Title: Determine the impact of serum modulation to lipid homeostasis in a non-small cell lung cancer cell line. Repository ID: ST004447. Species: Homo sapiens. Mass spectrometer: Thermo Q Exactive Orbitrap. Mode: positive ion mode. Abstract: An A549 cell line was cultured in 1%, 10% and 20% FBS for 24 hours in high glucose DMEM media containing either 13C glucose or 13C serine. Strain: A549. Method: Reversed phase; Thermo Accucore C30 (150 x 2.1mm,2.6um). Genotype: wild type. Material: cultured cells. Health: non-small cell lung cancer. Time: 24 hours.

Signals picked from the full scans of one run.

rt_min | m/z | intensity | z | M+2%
3.66 | 268.263 | 1.7e5 | - | -
3.73 | 371.326 | 2.7e5 | 1 | -
3.73 | 329.316 | 1.0e5 | 1 | -
4.18 | 264.253 | 1.3e5 | - | -
4.25 | 247.227 | 1.6e5 | - | -
4.25 | 494.324 | 1.5e5 | 1 | -
4.36 | 289.323 | 2.7e5 | - | -
4.41 | 544.340 | 1.1e5 | - | -
4.45 | 307.333 | 2.0e5 | 1 | -
4.49 | 502.293 | 2.4e5 | 1 | -
4.53 | 572.333 | 1.3e5 | - | -
4.54 | 505.303 | 1.7e5 | 1 | -
4.73 | 315.174 | 8.9e5 | - | -
4.73 | 487.355 | 8.1e5 | 1 | -
4.79 | 360.232 | 4.9e5 | 1 | -
4.79 | 316.177 | 2.1e5 | - | -
4.80 | 531.291 | 1.0e5 | - | -
4.83 | 533.298 | 2.3e5 | 1 | 15
4.85 | 530.288 | 4.4e5 | - | -
4.98 | 445.308 | 1.5e5 | - | -
4.99 | 309.349 | 2.0e5 | 1 | -
5.04 | 589.225 | 5.9e5 | 1 | -
5.34 | 589.226 | 3.8e5 | 1 | -
5.44 | 589.225 | 3.0e5 | - | -
5.91 | 502.316 | 1.1e5 | - | -
5.97 | 518.322 | 1.4e5 | - | -
5.97 | 485.290 | 1.0e5 | - | -
5.98 | 497.343 | 1.0e6 | 1 | -
5.98 | 530.347 | 1.2e5 | - | -
6.02 | 499.349 | 2.1e5 | 1 | 11
6.19 | 524.334 | 1.2e5 | - | -
6.32 | 360.362 | 3.7e5 | 1 | -
6.39 | 424.363 | 1.2e5 | - | -
6.46 | 525.365 | 1.6e5 | - | -
6.48 | 380.337 | 1.2e5 | - | -
6.57 | 336.310 | 2.4e5 | 1 | -
6.63 | 319.284 | 1.9e5 | 1 | -
6.64 | 550.350 | 3.9e5 | - | -
6.72 | 320.315 | 1.1e5 | - | -
6.77 | 292.284 | 2.0e5 | - | -
6.79 | 275.258 | 2.2e5 | - | -
6.99 | 508.303 | 1.3e5 | - | -
7.04 | 504.334 | 1.2e5 | - | -
7.41 | 482.360 | 1.2e5 | - | -
7.62 | 510.355 | 2.2e5 | - | -
7.65 | 516.390 | 4.4e5 | 1 | -
7.75 | 330.246 | 3.4e5 | - | -
7.84 | 358.367 | 1.6e5 | 1 | -
7.94 | 474.343 | 1.0e5 | - | -
7.97 | 473.340 | 4.4e5 | - | -
8.41 | 369.383 | 1.6e5 | - | -
8.89 | 386.382 | 1.0e5 | - | -
8.92 | 324.325 | 1.0e5 | - | -
8.99 | 385.378 | 4.6e5 | - | -
9.02 | 353.341 | 1.3e5 | - | -
9.04 | 270.315 | 3.7e5 | - | -
9.27 | 650.438 | 1.4e5 | 1 | 15
9.57 | 546.353 | 3.0e5 | - | -
9.59 | 526.377 | 3.6e5 | - | -
9.62 | 527.380 | 1.5e5 | - | -
9.79 | 550.386 | 1.0e5 | - | -
10.33 | 364.342 | 1.1e5 | - | -
10.43 | 320.315 | 1.0e5 | 1 | -
10.71 | 628.194 | 1.8e5 | - | -
10.96 | 431.384 | 2.3e5 | 1 | -
10.97 | 508.376 | 1.1e5 | - | -
11.45 | 544.421 | 3.6e5 | - | -
11.49 | 538.387 | 1.5e5 | - | -
11.60 | 358.277 | 2.1e5 | - | -
11.70 | 298.310 | 1.3e5 | - | -
11.74 | 284.294 | 5.6e5 | 1 | -
11.75 | 501.371 | 4.1e5 | 1 | -
11.77 | 431.384 | 2.5e5 | 1 | -
11.90 | 524.302 | 1.7e5 | - | -
11.90 | 540.326 | 1.3e5 | 1 | -
11.93 | 523.299 | 4.3e5 | - | -
12.06 | 297.278 | 1.2e5 | - | -
12.09 | 402.357 | 1.2e5 | 1 | -
12.26 | 412.414 | 1.3e5 | - | -
12.29 | 395.388 | 2.5e5 | - | -
12.32 | 440.446 | 1.2e5 | 1 | -
12.42 | 400.378 | 1.0e5 | - | -
12.46 | 295.299 | 1.3e5 | 1 | -
12.51 | 508.188 | 1.3e5 | - | -
12.55 | 628.194 | 6.7e5 | - | -
12.80 | 629.194 | 3.1e5 | - | -
12.85 | 630.191 | 2.2e5 | - | -
12.85 | 510.487 | 1.1e5 | - | -
12.87 | 828.624 | 2.3e5 | - | -
12.87 | 455.295 | 1.5e5 | - | -
12.87 | 464.372 | 1.2e5 | 1 | -
12.87 | 394.292 | 1.2e5 | - | -
12.89 | 417.227 | 4.9e5 | - | -
12.89 | 422.325 | 1.3e5 | - | -
12.90 | 465.429 | 1.3e5 | - | -
12.90 | 435.321 | 1.2e5 | - | -
12.90 | 492.403 | 1.1e5 | 1 | -
12.90 | 556.420 | 1.0e5 | 1 | -
12.91 | 542.404 | 7.3e5 | 1 | -
12.91 | 454.292 | 5.2e5 | - | -
12.91 | 547.360 | 4.9e5 | 1 | -
12.91 | 408.310 | 1.4e5 | - | -
12.91 | 482.456 | 1.3e5 | - | -
12.91 | 449.336 | 1.3e5 | 1 | -
12.92 | 279.158 | 4.7e5 | 1 | -
12.93 | 1193.818 | 2.2e5 | 1 | -
12.94 | 552.402 | 2.6e5 | 1 | -
13.07 | 298.310 | 2.5e5 | 1 | -
13.07 | 556.172 | 1.1e5 | - | -
13.11 | 372.318 | 1.1e5 | - | -
13.12 | 388.342 | 2.7e5 | 1 | -
13.12 | 311.294 | 2.6e5 | 1 | -
13.13 | 522.204 | 1.8e5 | 1 | -
13.14 | 702.212 | 3.9e5 | 1 | 36
13.14 | 445.119 | 2.6e5 | - | -
13.15 | 416.373 | 3.7e5 | 1 | -
13.17 | 371.315 | 5.3e5 | - | -
13.17 | 393.297 | 2.3e5 | 1 | -
13.18 | 341.305 | 1.3e5 | - | -
13.21 | 336.326 | 1.0e5 | - | -
13.23 | 369.351 | 1.3e5 | - | -
13.28 | 312.326 | 2.7e5 | - | -
13.45 | 538.145 | 1.6e5 | - | -
13.52 | 401.341 | 1.3e5 | 1 | -
13.63 | 313.321 | 2.5e5 | 1 | -
13.66 | 312.326 | 1.7e5 | 1 | -
13.75 | 540.498 | 1.1e5 | - | -
13.78 | 703.213 | 5.2e5 | - | -
13.80 | 705.211 | 1.3e5 | - | -
13.88 | 702.213 | 9.2e5 | - | -
13.89 | 704.211 | 3.0e5 | - | -
13.92 | 726.506 | 1.2e5 | 1 | -
13.93 | 368.425 | 9.4e5 | 1 | 3
14.00 | 441.334 | 1.9e5 | - | -
14.05 | 342.336 | 1.2e5 | - | -
14.06 | 749.543 | 1.8e5 | 1 | -
14.11 | 538.423 | 1.3e5 | - | -
14.13 | 494.360 | 2.0e5 | 1 | -
14.33 | 298.310 | 7.8e5 | 1 | -
14.34 | 357.383 | 8.6e5 | 1 | -
14.35 | 596.222 | 3.8e5 | - | -
14.36 | 334.307 | 2.1e5 | 1 | -
14.38 | 749.543 | 4.4e5 | 1 | 10
14.38 | 437.435 | 3.7e5 | 1 | -
14.39 | 454.461 | 2.8e5 | 1 | -
14.39 | 482.493 | 1.8e5 | 1 | -
14.39 | 459.416 | 1.0e5 | - | -
14.47 | 597.223 | 1.6e5 | 1 | -
14.47 | 652.490 | 1.1e5 | 1 | -
14.55 | 361.326 | 1.2e5 | - | -
14.61 | 752.521 | 1.7e5 | 1 | -
14.61 | 512.504 | 1.5e5 | - | -
14.63 | 484.472 | 1.8e5 | 1 | -
14.64 | 489.427 | 1.2e5 | 1 | -
14.68 | 524.503 | 1.7e5 | 1 | -
14.69 | 552.535 | 1.4e5 | 1 | -
14.69 | 507.477 | 1.3e5 | 1 | -
14.72 | 552.196 | 1.2e5 | - | -
14.73 | 614.160 | 1.5e5 | - | -
14.74 | 678.506 | 3.9e5 | - | -
14.74 | 613.163 | 2.1e5 | - | -
14.76 | 640.412 | 1.4e5 | 1 | -
14.77 | 623.385 | 2.6e5 | 1 | -
14.77 | 668.443 | 2.0e5 | 1 | 15
14.77 | 679.509 | 1.5e5 | 1 | -
14.79 | 612.163 | 5.2e5 | - | -
14.82 | 776.296 | 4.7e5 | 1 | -
14.82 | 758.285 | 3.8e5 | 1 | -
14.82 | 821.354 | 3.1e5 | 1 | -
14.82 | 798.278 | 2.4e5 | 1 | -
14.82 | 793.322 | 1.3e5 | 1 | -
14.85 | 774.281 | 9.6e5 | 1 | -
14.85 | 819.338 | 4.7e5 | 1 | -
14.85 | 791.307 | 2.2e5 | 1 | -
14.86 | 796.262 | 2.4e5 | 1 | -
14.88 | 361.326 | 2.8e5 | - | -
14.89 | 776.232 | 1.0e6 | 1 | 48
14.89 | 407.269 | 1.1e5 | - | -
14.89 | 369.336 | 1.1e5 | - | -
14.89 | 554.515 | 1.1e5 | 1 | -
14.94 | 728.522 | 9.8e5 | 1 | 18
14.96 | 731.531 | 1.2e5 | - | -
15.00 | 464.373 | 2.7e5 | 1 | -
15.05 | 488.394 | 1.1e5 | - | -
15.06 | 385.273 | 5.0e5 | 1 | -
15.06 | 889.499 | 4.5e5 | 1 | 22
15.06 | 388.283 | 3.1e5 | 1 | -
15.06 | 673.527 | 2.7e5 | 1 | -
15.06 | 895.518 | 2.7e5 | 1 | 18
15.06 | 675.675 | 2.0e5 | - | -
15.06 | 892.509 | 1.0e5 | 1 | -
15.07 | 887.553 | 5.0e5 | 1 | 26
15.07 | 911.480 | 2.3e5 | 1 | 23
15.08 | 917.500 | 1.5e5 | 1 | -
15.08 | 867.516 | 1.2e5 | 1 | -
15.09 | 419.315 | 4.7e5 | 1 | -
15.10 | 704.521 | 3.4e5 | 1 | 14
15.10 | 676.679 | 1.0e5 | - | -
15.13 | 348.201 | 9.5e5 | 1 | -
15.13 | 596.327 | 8.1e5 | 1 | -
